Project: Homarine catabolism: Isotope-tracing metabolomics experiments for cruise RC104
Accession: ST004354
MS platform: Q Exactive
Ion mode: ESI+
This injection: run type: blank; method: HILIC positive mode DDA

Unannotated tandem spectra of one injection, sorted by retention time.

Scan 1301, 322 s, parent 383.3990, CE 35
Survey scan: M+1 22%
**S, > 33 %** 193.1337	220.8982
**M, 8–33 %** 101.9972	128.9537	145.8504	155.0050	205.1604	221.8214	266.1238	313.1755	365.2068

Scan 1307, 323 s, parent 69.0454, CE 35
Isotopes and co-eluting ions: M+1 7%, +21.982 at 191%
**S, > 33 %** 69.0454

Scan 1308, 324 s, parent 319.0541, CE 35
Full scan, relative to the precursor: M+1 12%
**S, > 33 %** 234.0768
**M, 8–33 %** 144.9930
**W, ≤ 8 %** 56.9424	63.9749	70.0425	81.0704	112.0736	226.7572	256.0536	268.0398	275.0151	296.0944	314.1068

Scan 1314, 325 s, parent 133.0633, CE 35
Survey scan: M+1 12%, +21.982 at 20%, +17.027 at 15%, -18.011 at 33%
**S, > 33 %** 56.9453	105.0703	109.9485

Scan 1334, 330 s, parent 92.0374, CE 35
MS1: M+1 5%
**S, > 33 %** 52.0190
**M, 8–33 %** 65.0267	66.0219	92.0375
**W, ≤ 8 %** 69.8773	86.9821

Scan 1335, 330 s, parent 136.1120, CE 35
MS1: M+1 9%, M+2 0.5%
**S, > 33 %** 136.1121
**W, ≤ 8 %** 121.0889

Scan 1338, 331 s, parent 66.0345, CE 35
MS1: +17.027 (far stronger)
**S, > 33 %** 66.0345
**W, ≤ 8 %** 50.7321	53.0805	57.4857	61.0373

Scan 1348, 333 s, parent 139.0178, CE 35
**S, > 33 %** 56.9656	111.0558	121.0400
**M, 8–33 %** 63.0860	63.8914	78.8865	98.0970

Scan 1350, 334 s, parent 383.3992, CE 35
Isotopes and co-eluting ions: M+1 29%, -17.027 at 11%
**S, > 33 %** 193.1336
**M, 8–33 %** 192.1348	200.0297	226.7585	241.0219	269.1700	313.1756	327.7409	364.8622	365.2078

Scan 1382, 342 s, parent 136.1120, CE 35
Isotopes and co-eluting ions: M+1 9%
**S, > 33 %** 136.1121
**W, ≤ 8 %** 121.0888

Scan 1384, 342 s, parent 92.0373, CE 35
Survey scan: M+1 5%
**S, > 33 %** 52.0190
**M, 8–33 %** 65.0265	92.0374
**W, ≤ 8 %** 66.0218	83.0397

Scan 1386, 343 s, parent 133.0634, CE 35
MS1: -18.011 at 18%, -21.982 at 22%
**S, > 33 %** 76.0047	105.0706	133.0637

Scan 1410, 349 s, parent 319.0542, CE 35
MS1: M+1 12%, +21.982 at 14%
**S, > 33 %** 234.0771
**M, 8–33 %** 144.9931
**W, ≤ 8 %** 67.0550	108.0212	112.0737	168.9152	168.9929	196.2339	224.7453	235.7641	298.9901

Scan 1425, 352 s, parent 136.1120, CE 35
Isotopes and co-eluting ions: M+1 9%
**S, > 33 %** 136.1120
**W, ≤ 8 %** 121.0887

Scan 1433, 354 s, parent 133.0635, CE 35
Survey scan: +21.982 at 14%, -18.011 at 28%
**S, > 33 %** 96.0589	127.0618	133.0638

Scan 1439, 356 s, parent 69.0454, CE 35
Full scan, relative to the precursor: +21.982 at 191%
**S, > 33 %** 69.0455

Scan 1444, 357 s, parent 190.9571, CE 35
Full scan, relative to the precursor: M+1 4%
**S, > 33 %** 108.9045	149.9307	167.9413
**M, 8–33 %** 190.9571
**W, ≤ 8 %** 116.0709	117.0742

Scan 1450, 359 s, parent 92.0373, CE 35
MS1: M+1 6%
**S, > 33 %** 52.0190
**M, 8–33 %** 65.0268	74.1053	92.0374
**W, ≤ 8 %** 56.0311	74.9663

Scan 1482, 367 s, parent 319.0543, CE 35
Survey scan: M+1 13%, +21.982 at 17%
**S, > 33 %** 234.0769
**M, 8–33 %** 112.0736	144.9929
**W, ≤ 8 %** 61.9371	69.0458	98.0906	128.9540	145.9400	167.0497	264.9983	275.0156	307.1624

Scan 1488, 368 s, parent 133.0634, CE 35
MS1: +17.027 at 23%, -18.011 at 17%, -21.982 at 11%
**S, > 33 %** 52.9900	105.0701	133.0637

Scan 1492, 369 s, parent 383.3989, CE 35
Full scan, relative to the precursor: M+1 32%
**S, > 33 %** 193.1337	313.1755
**M, 8–33 %** 56.9134	95.8664	100.0185	128.9535	283.2263	290.1887	365.2067	365.8637

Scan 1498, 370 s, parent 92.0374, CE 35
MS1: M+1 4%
**S, > 33 %** 52.0190
**M, 8–33 %** 65.0267	92.0374
**W, ≤ 8 %** 66.0313

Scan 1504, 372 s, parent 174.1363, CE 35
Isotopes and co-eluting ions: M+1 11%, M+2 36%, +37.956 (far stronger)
**S, > 33 %** 128.1311
**M, 8–33 %** 127.1248
**W, ≤ 8 %** 137.0862	174.1363

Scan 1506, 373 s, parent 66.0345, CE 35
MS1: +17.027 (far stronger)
**S, > 33 %** 66.0346

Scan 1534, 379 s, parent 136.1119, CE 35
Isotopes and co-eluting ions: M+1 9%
**S, > 33 %** 136.1120
**W, ≤ 8 %** 121.0887

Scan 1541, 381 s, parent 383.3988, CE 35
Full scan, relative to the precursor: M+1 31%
**S, > 33 %** 193.1335	313.1771
**M, 8–33 %** 63.8840	73.9531	79.9489	165.1389	318.0807	361.1420

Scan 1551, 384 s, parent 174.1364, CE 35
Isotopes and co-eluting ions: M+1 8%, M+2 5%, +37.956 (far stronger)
**S, > 33 %** 128.1311
**M, 8–33 %** 127.1248
**W, ≤ 8 %** 174.1365

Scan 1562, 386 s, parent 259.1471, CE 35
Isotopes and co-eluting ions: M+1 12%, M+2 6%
**S, > 33 %** 114.0914	140.9591	217.1587	231.1742
**M, 8–33 %** 60.0582	75.9837	91.0371	175.1117	199.1488	213.1627	215.2583	215.8194	241.1581	252.7196

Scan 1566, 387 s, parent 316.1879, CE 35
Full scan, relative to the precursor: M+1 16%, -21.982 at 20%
**S, > 33 %** 316.1878
**M, 8–33 %** 280.2632	281.2664	298.2736
**W, ≤ 8 %** 73.8747	78.0363	88.0763	106.0867	189.7922	258.0540

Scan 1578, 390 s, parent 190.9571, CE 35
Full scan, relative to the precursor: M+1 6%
**S, > 33 %** 108.9045	149.9308	167.9413
**M, 8–33 %** 116.0708	117.0741	190.9571
**W, ≤ 8 %** 98.0605	99.0638	103.0395	148.1122

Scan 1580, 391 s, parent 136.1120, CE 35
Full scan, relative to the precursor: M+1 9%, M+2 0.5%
**S, > 33 %** 136.1121
**W, ≤ 8 %** 121.0888

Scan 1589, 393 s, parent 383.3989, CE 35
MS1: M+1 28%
**S, > 33 %** 193.1334	313.1750
**M, 8–33 %** 63.8864	128.9537	140.1750	165.1384	168.1058	225.8314	270.2478	364.8661	365.2056

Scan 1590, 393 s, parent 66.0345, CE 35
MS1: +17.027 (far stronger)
**S, > 33 %** 66.0346
**W, ≤ 8 %** 52.3064	53.1998	53.5329	60.8192

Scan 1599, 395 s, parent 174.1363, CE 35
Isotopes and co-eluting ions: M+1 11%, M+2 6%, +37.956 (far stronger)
**S, > 33 %** 128.1311
**M, 8–33 %** 127.1247	174.1366

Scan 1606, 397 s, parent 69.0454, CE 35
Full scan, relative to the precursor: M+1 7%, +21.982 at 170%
**S, > 33 %** 69.0454
**W, ≤ 8 %** 52.9417

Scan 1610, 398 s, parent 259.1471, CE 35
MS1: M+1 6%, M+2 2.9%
**S, > 33 %** 57.0707	114.0916	213.1635	217.1587	231.1747
**M, 8–33 %** 60.9547	75.9605	140.9589	161.0964	180.9143

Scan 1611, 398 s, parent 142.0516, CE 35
**S, > 33 %** 114.0483	135.8482

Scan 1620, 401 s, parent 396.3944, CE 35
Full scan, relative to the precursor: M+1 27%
**S, > 33 %** 53.0468	59.0611	128.9537	137.0809	144.9275	158.9546	170.9701	201.9774	213.1954	223.2702	226.7819	248.7597	269.2215	274.9466	381.2251

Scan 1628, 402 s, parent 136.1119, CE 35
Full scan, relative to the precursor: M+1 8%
**S, > 33 %** 136.1120
**W, ≤ 8 %** 121.0888

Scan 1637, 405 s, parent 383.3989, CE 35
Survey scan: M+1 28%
**S, > 33 %** 193.1332	219.0173
**M, 8–33 %** 82.8820	95.9791	117.8435	128.9535	129.8904	147.1835	225.7585	313.1750

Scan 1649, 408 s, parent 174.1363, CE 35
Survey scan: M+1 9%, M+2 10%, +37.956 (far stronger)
**S, > 33 %** 128.1310
**M, 8–33 %** 127.1248	174.1363

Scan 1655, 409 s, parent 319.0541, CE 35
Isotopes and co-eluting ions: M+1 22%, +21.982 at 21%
**S, > 33 %** 234.0771
**M, 8–33 %** 128.9534	144.9930	214.2666	296.0971	301.9745	314.1080
**W, ≤ 8 %** 112.0735	130.8778	150.0067	216.9296	277.9428	308.3571	316.0436

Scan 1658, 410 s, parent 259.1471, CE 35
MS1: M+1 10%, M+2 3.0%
**S, > 33 %** 215.0603
**M, 8–33 %** 86.9201	86.9899	114.0914	147.0484	171.1166	199.1479	203.1064	203.1802	217.1586	231.1741
**W, ≤ 8 %** 86.0299

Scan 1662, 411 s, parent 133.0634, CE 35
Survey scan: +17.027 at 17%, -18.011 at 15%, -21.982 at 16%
**S, > 33 %** 52.9397	56.9552	63.9273	79.1103	125.1625	133.0637

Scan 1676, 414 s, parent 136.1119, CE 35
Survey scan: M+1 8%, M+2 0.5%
**S, > 33 %** 136.1120
**W, ≤ 8 %** 121.0888

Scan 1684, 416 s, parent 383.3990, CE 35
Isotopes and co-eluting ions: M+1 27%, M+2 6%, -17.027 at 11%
**S, > 33 %** 193.1334	215.7842
**M, 8–33 %** 64.0443	81.0582	96.0612	97.9489	99.0516	99.1130	156.2012	253.7629	253.8221	313.1750	340.2913	364.8662	379.0400

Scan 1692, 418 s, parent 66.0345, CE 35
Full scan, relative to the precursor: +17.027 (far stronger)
**S, > 33 %** 66.0345
**W, ≤ 8 %** 61.0091	61.4629	61.4713

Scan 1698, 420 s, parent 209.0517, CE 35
**S, > 33 %** 145.0093	163.0200	186.0783
**M, 8–33 %** 75.0294	142.0325	148.8589	153.1103	158.0054

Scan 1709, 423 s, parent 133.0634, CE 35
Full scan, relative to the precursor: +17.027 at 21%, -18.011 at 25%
**S, > 33 %** 55.0070	78.8977	88.9569

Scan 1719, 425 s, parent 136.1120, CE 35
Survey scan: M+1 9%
**S, > 33 %** 136.1121
**W, ≤ 8 %** 121.0887

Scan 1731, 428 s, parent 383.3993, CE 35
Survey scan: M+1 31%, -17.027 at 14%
**S, > 33 %** 193.1333
**M, 8–33 %** 70.0152	78.8692	80.9089	128.9539	186.9436	203.2114	271.1924	313.1761
